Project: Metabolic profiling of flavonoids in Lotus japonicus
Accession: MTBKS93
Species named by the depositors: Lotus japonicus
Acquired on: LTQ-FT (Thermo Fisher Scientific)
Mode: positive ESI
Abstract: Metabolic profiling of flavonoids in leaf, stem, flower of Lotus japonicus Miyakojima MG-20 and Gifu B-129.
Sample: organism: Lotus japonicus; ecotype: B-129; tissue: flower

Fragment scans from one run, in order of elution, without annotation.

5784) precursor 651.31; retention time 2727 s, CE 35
494.25 = 100
495.18 = 27
619.15 = 24
615.18 = 22
620.24 = 9
616.18 = 8
633.19 = 6
436.16 = 5
634.08 = 4
601.19 = 4
462.09 = 3
632.18 = 3
618.37 = 3
591.16 = 3
480.01 = 2

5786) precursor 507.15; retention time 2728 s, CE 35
345.20 = 100
346.18 = 13

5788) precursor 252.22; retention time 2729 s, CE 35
207.01 = 100
244.27 = 13
175.08 = 9
208.07 = 8
195.12 = 4
114.93 = 4
173.08 = 3
173.96 = 3
233.20 = 3
197.24 = 2

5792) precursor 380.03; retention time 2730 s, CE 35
311.94 = 100
311.00 = 45
309.99 = 20
312.92 = 14

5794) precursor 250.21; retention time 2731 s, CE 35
173.01 = 100
114.96 = 32
174.04 = 12
117.16 = 9
174.96 = 8
101.10 = 6
231.03 = 5
116.49 = 5

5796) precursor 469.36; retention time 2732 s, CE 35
309.24 = 100
235.25 = 55
443.24 = 45
259.06 = 44
425.02 = 43
433.24 = 20
427.22 = 19
308.31 = 19
451.08 = 17
453.30 = 16
380.42 = 16
203.15 = 15
449.78 = 13
244.34 = 10
329.23 = 10
432.48 = 10
426.24 = 10
345.12 = 10
459.17 = 10
422.44 = 9
291.21 = 9
307.22 = 9

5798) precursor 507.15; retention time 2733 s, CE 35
345.10 = 100
346.12 = 12

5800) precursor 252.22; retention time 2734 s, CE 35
207.07 = 100
244.08 = 14
208.13 = 8
175.14 = 7
195.21 = 4
173.09 = 4
174.13 = 4
233.03 = 3
244.70 = 3
115.15 = 2

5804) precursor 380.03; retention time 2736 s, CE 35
311.92 = 100
310.92 = 44
309.91 = 18
312.87 = 13

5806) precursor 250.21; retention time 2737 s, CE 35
172.97 = 100
114.98 = 29
117.05 = 11
173.96 = 9
174.86 = 7
230.88 = 5
101.01 = 4
116.09 = 2

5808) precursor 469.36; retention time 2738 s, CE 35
425.17 = 100
309.21 = 58
235.26 = 22
426.33 = 22
259.18 = 20
443.38 = 15
451.26 = 13
433.16 = 11
202.95 = 10
450.29 = 10
452.19 = 8
289.16 = 7
453.30 = 7
387.06 = 6
384.30 = 6
382.06 = 5
383.14 = 5
291.20 = 5
423.13 = 5
415.17 = 4
456.03 = 4
411.84 = 4

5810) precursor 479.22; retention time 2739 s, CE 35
437.99 = 100
461.14 = 36
316.14 = 15
438.97 = 15
455.63 = 12
317.11 = 9
315.15 = 8
285.20 = 7
454.91 = 4
460.40 = 4
396.59 = 3
303.06 = 3
443.22 = 3
435.37 = 3

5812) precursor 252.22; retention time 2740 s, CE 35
207.10 = 100
244.11 = 8
175.12 = 7
208.12 = 5
195.18 = 4
173.06 = 4
234.17 = 4
233.06 = 3
174.09 = 3
115.03 = 3
117.02 = 2
210.95 = 2

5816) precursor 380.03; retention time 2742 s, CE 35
311.94 = 100
310.95 = 45
309.93 = 24
312.94 = 11

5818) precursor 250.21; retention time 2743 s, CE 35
173.01 = 100
114.91 = 30
174.03 = 14
116.99 = 9
230.93 = 7
174.97 = 7
101.01 = 5

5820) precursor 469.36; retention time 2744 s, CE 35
425.25 = 100
309.18 = 62
451.22 = 50
443.29 = 24
235.24 = 23
259.21 = 20
452.34 = 12
203.11 = 11
426.45 = 11
423.06 = 9
433.11 = 9
458.80 = 9
308.21 = 8
380.88 = 8
297.00 = 7
450.20 = 6
386.69 = 6
428.56 = 6
381.91 = 6
387.69 = 6
423.97 = 6
414.98 = 5

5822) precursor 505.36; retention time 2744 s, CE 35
487.11 = 100
271.21 = 90
486.12 = 66
342.14 = 63
459.35 = 46
343.19 = 33
488.30 = 29
495.87 = 27
494.98 = 22
461.55 = 20
289.22 = 19
422.93 = 19
458.18 = 17
437.85 = 16
329.12 = 16
481.11 = 16
373.98 = 16
432.79 = 15
414.81 = 15
381.28 = 14
463.24 = 13
469.15 = 13

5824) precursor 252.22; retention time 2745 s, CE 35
207.07 = 100
208.19 = 10
175.16 = 8
244.17 = 6
174.22 = 5
195.25 = 4
173.12 = 4
235.17 = 3
114.99 = 3
210.07 = 2
233.32 = 2
234.34 = 2

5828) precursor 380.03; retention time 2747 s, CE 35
311.99 = 100
311.09 = 50
310.08 = 19
312.92 = 12

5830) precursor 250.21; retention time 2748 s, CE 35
172.98 = 100
114.96 = 28
117.00 = 13
174.11 = 9
175.02 = 8
230.90 = 5
101.02 = 5
116.00 = 3

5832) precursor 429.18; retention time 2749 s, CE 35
181.15 = 100
163.07 = 11
410.97 = 9
392.86 = 9
145.06 = 9
231.01 = 4
375.14 = 3

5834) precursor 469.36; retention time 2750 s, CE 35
451.34 = 100
309.26 = 97
425.27 = 69
235.22 = 37
443.13 = 28
259.03 = 25
424.18 = 23
308.35 = 23
203.19 = 23
432.30 = 21
452.45 = 21
458.90 = 20
450.20 = 19
306.08 = 13
421.37 = 12
449.13 = 12
446.88 = 12
433.06 = 12
407.53 = 11
271.20 = 11
378.32 = 10
427.03 = 10

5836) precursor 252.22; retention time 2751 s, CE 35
207.07 = 100
208.07 = 8
175.10 = 7
173.00 = 4
244.24 = 3
174.26 = 3
195.19 = 3
235.10 = 3
210.97 = 2
114.93 = 2
233.02 = 2

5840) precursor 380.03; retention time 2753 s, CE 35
311.93 = 100
310.98 = 44
310.02 = 22
313.00 = 12

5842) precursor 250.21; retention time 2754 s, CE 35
172.98 = 100
114.96 = 31
117.11 = 12
174.09 = 11
101.01 = 6
230.88 = 5
175.00 = 5
116.03 = 3

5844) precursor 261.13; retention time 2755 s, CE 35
98.04 = 100
242.13 = 34
261.30 = 29
140.16 = 13
99.00 = 11
251.45 = 10
244.23 = 10
243.18 = 10
143.99 = 9
240.24 = 7
226.11 = 7
126.03 = 7
252.37 = 6
118.18 = 5
99.97 = 4
162.10 = 4
122.11 = 4
204.33 = 4
206.75 = 4
219.13 = 3
123.94 = 3
201.10 = 3

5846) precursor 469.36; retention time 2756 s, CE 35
309.18 = 100
235.30 = 51
443.33 = 47
451.20 = 36
259.12 = 32
425.26 = 31
459.05 = 28
453.08 = 28
424.19 = 23
308.37 = 20
451.96 = 20
203.16 = 19
426.46 = 19
306.02 = 18
357.19 = 15
450.29 = 15
381.98 = 14
449.52 = 13
388.43 = 13
333.21 = 13
444.01 = 13
458.06 = 13

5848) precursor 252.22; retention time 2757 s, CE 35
207.10 = 100
175.09 = 11
208.18 = 9
244.17 = 6
195.27 = 5
174.08 = 5
173.01 = 4
233.20 = 3
234.26 = 3
210.08 = 3
115.11 = 2
235.15 = 2

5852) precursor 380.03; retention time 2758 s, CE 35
312.01 = 100
311.02 = 42
310.00 = 22
312.97 = 12

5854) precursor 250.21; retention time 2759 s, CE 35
172.99 = 100
114.97 = 35
117.01 = 11
173.99 = 10
174.94 = 7
101.02 = 5
116.02 = 5
230.96 = 4

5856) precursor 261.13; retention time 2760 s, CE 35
98.05 = 100
242.11 = 37
261.24 = 27
244.15 = 17
243.16 = 10
140.11 = 9
215.43 = 7
99.05 = 6
240.79 = 6
162.30 = 6
126.14 = 5
251.11 = 5
144.11 = 5
226.07 = 4
218.92 = 4
220.91 = 4
100.18 = 4
122.28 = 4
118.10 = 4
97.00 = 4
186.19 = 3
124.20 = 3

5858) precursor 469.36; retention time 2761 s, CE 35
341.07 = 100
323.20 = 58
451.12 = 50
309.10 = 46
235.22 = 45
458.87 = 41
425.30 = 31
351.73 = 30
342.08 = 25
450.12 = 25
357.09 = 24
459.67 = 21
423.22 = 19
259.15 = 17
443.50 = 13
426.17 = 13
453.19 = 13
271.29 = 12
452.20 = 11
433.16 = 11
446.17 = 11
442.80 = 11

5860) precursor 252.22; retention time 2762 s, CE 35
207.05 = 100
208.20 = 8
174.98 = 8
195.16 = 4
172.99 = 3
210.14 = 3
174.03 = 3
235.20 = 3
233.08 = 3
116.01 = 2
234.23 = 2

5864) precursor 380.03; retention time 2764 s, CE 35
311.97 = 100
310.98 = 43
309.94 = 18
313.01 = 12

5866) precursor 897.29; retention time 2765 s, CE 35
600.92 = 100
291.13 = 90
619.16 = 90
557.05 = 87
866.95 = 72
655.04 = 64
879.12 = 63
559.00 = 59
648.94 = 55
323.35 = 51
495.12 = 49
631.31 = 49
309.05 = 48
311.00 = 44
565.10 = 44
407.19 = 43
583.38 = 43
877.33 = 42
365.12 = 41
831.05 = 41
425.11 = 40
353.19 = 39

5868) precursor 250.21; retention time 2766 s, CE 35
172.99 = 100
114.98 = 29
173.98 = 13
117.05 = 10
174.98 = 8
101.14 = 6
231.00 = 5
116.10 = 2

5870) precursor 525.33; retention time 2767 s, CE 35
507.21 = 100
345.25 = 42
481.08 = 12
363.15 = 6
506.24 = 3
479.28 = 3
494.26 = 3
508.32 = 3
421.34 = 3
362.55 = 3
482.38 = 2
327.36 = 2

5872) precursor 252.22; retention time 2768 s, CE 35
207.06 = 100
208.10 = 8
175.17 = 7
174.25 = 3
173.01 = 3
233.08 = 3
195.20 = 2
117.15 = 2

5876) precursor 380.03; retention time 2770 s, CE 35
311.92 = 100
310.95 = 41
309.96 = 15
313.02 = 12

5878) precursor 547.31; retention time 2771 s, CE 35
385.30 = 100
259.15 = 40
386.33 = 33
367.25 = 28
529.25 = 16
203.09 = 15
401.26 = 13
282.94 = 12
311.35 = 8
500.08 = 7
265.56 = 6
384.06 = 6
530.18 = 6
501.03 = 6
260.17 = 5
368.33 = 5
300.15 = 4
534.91 = 4
375.88 = 4
293.00 = 4
427.17 = 4
528.37 = 4

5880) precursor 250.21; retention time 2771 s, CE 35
173.02 = 100
114.97 = 30
117.12 = 11
173.97 = 9
175.07 = 7
230.98 = 6
101.06 = 5
116.10 = 2

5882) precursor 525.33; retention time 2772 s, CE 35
507.18 = 100
345.29 = 46
362.98 = 8

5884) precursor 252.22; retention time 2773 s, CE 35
207.07 = 100
208.09 = 9
175.03 = 9
174.04 = 5
194.97 = 4
172.98 = 3
235.22 = 2

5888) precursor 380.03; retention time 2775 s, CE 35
311.98 = 100
311.11 = 55
309.95 = 19
312.91 = 15

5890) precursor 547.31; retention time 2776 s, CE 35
385.32 = 100
367.28 = 38
259.10 = 38
529.34 = 25
386.38 = 14
530.35 = 12
311.26 = 12
503.24 = 11
528.07 = 10
415.23 = 9
368.32 = 9
527.24 = 7
457.02 = 7
384.62 = 7
521.14 = 7
427.15 = 7
284.38 = 7
486.90 = 6
534.70 = 6
401.31 = 5
523.82 = 5
299.09 = 5

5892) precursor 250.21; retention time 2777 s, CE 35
173.03 = 100
114.98 = 33
174.06 = 11
117.00 = 11
175.03 = 8
230.96 = 7
100.99 = 7
116.11 = 4

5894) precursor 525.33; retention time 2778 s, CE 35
507.18 = 100
345.27 = 53
363.00 = 11
327.24 = 2

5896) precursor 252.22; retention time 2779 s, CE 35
207.11 = 100
175.10 = 10
208.15 = 8
174.05 = 4
173.05 = 3
195.16 = 3
235.06 = 3
232.96 = 3
210.23 = 2

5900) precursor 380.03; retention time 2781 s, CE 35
311.92 = 100
310.95 = 40
309.92 = 14
312.90 = 11

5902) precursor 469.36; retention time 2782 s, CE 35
451.25 = 100
235.19 = 92
450.16 = 65
309.21 = 42
452.24 = 38
425.10 = 36
433.06 = 36
453.24 = 28
423.19 = 26
412.95 = 23
427.17 = 22
443.30 = 22
432.23 = 21
329.25 = 20
449.13 = 19
427.99 = 19
426.53 = 18
415.22 = 18
409.27 = 18
437.06 = 18
341.01 = 16
203.11 = 14

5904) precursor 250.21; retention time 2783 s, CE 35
173.02 = 100
114.95 = 32
117.02 = 12
174.08 = 11
101.10 = 7
175.02 = 7
230.99 = 7
116.11 = 2

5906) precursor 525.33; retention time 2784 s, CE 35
507.21 = 100
509.26 = 57
345.25 = 44
361.14 = 26
481.36 = 23
483.33 = 18
506.07 = 16
494.33 = 15
362.96 = 12
508.20 = 9
482.41 = 9
480.20 = 7
464.40 = 6
362.10 = 6
478.99 = 6
446.13 = 5
463.40 = 5
465.36 = 4
504.85 = 4
492.22 = 4
493.72 = 4
488.84 = 4

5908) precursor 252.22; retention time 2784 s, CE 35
207.10 = 100
208.21 = 9
175.01 = 7
195.01 = 3
172.99 = 3
174.04 = 3
233.12 = 2
234.17 = 2
210.05 = 2

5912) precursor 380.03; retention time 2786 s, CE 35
311.97 = 100
311.02 = 42
310.01 = 13
312.98 = 11

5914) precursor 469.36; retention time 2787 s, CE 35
451.14 = 100
450.04 = 67
452.25 = 52
245.16 = 49
433.19 = 43
235.25 = 40
309.18 = 37
432.38 = 36
453.29 = 36
329.24 = 30
459.09 = 24
422.47 = 21
415.06 = 20
425.38 = 19
221.22 = 18
203.10 = 17
311.11 = 17
407.50 = 17
447.53 = 16
382.25 = 14
427.52 = 14
202.14 = 13

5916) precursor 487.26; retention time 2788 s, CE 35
469.05 = 100
451.01 = 79
221.08 = 71
203.13 = 39
468.19 = 38
433.01 = 30
351.88 = 30
390.99 = 29
205.25 = 19
372.87 = 18
445.01 = 16
329.13 = 16
441.28 = 13
223.14 = 13
388.98 = 12
415.18 = 11
446.06 = 11
467.25 = 11
443.16 = 10
299.17 = 10
311.11 = 10
239.28 = 8

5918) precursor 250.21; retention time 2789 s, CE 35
173.01 = 100
115.02 = 32
117.03 = 12
174.04 = 10
175.04 = 7
100.99 = 6
231.11 = 5
116.02 = 2

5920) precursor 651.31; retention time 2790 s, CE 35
619.15 = 100
494.09 = 60
620.27 = 32
436.24 = 14
495.11 = 14
480.03 = 11
462.07 = 10
601.23 = 8
615.16 = 8
633.09 = 7
337.15 = 4
591.31 = 4
437.23 = 3
463.11 = 3
583.16 = 3
602.26 = 3
584.32 = 2
575.21 = 2

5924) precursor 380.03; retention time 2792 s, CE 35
311.95 = 100
310.96 = 45
309.93 = 31
313.01 = 12

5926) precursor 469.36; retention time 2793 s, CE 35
309.25 = 100
245.14 = 41
259.18 = 34
235.23 = 34
451.19 = 25
453.38 = 23
203.14 = 20
345.02 = 17
450.13 = 16
271.20 = 15
246.19 = 14
432.81 = 12
291.26 = 11
454.23 = 11
202.29 = 10
201.17 = 10
345.79 = 7
459.82 = 7
452.28 = 7
244.23 = 6
220.20 = 5
289.19 = 5
